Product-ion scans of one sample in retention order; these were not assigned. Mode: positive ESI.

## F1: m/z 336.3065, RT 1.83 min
319.2841:49; 319.2248:4; 151.0963:100; 133.0867:7; 89.0613:20

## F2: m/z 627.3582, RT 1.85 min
569.3486:6; 496.3274:4; 349.2105:100; 347.1966:4; 347.1808:9; 325.2089:4; 323.2807:4; 322.2795:4

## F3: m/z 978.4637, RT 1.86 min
978.4656:28; 674.2255:45; 616.1746:100

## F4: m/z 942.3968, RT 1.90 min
942.3958:100; 661.1396:2; 656.1737:2; 638.1584:50; 594.1709:6; 521.1384:2

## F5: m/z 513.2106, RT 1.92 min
513.2170:39; 495.3488:5; 457.1509:100; 453.2944:3; 186.0816:4; 185.0777:4; 184.0735:6

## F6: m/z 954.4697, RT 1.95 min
954.4671:28; 674.2307:32; 616.1773:100

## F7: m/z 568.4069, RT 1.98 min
568.4062:15; 510.3557:100; 492.3437:6; 184.0728:11

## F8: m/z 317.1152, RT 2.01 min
317.1149:100; 285.2229:1; 282.2487:2; 268.2390:1; 267.2067:1; 257.2686:16; 257.1086:1; 256.9597:12; 256.2625:5; 233.1541:2; 196.9379:1; 134.0912:1; 104.1060:1; 102.0897:1; 98.9745:1; 88.0805:1; 87.0440:5; 69.0723:1; 59.0649:1

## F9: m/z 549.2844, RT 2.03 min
532.2786:100; 490.2387:3; 489.2166:4; 412.1861:5; 398.2037:8; 397.2057:3; 377.0891:3; 264.1332:4; 263.1295:5; 184.0736:4; 133.0646:4; 120.0891:8; 119.0857:21

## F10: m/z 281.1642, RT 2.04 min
281.1640:27; 207.0926:15; 206.0881:7; 205.0854:5; 151.0277:100; 150.0268:88; 149.0229:52; 122.0308:4

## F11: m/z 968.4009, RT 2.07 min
968.4098:100; 656.1774:1; 638.1592:43; 616.1749:19; 594.1669:5; 532.3312:2; 521.1312:2; 438.3766:4

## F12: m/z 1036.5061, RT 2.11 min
1036.5056:44; 548.2996:44; 531.2737:100; 397.1977:6; 119.0857:4

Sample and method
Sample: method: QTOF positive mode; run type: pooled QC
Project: Metabolomics Workbench ST000683 - GNPS - Untargeted Lipidomics for hepatic lipid profile wild type versus knockout
Keywords: Metabolomics Workbench, ST000683, MS analysis
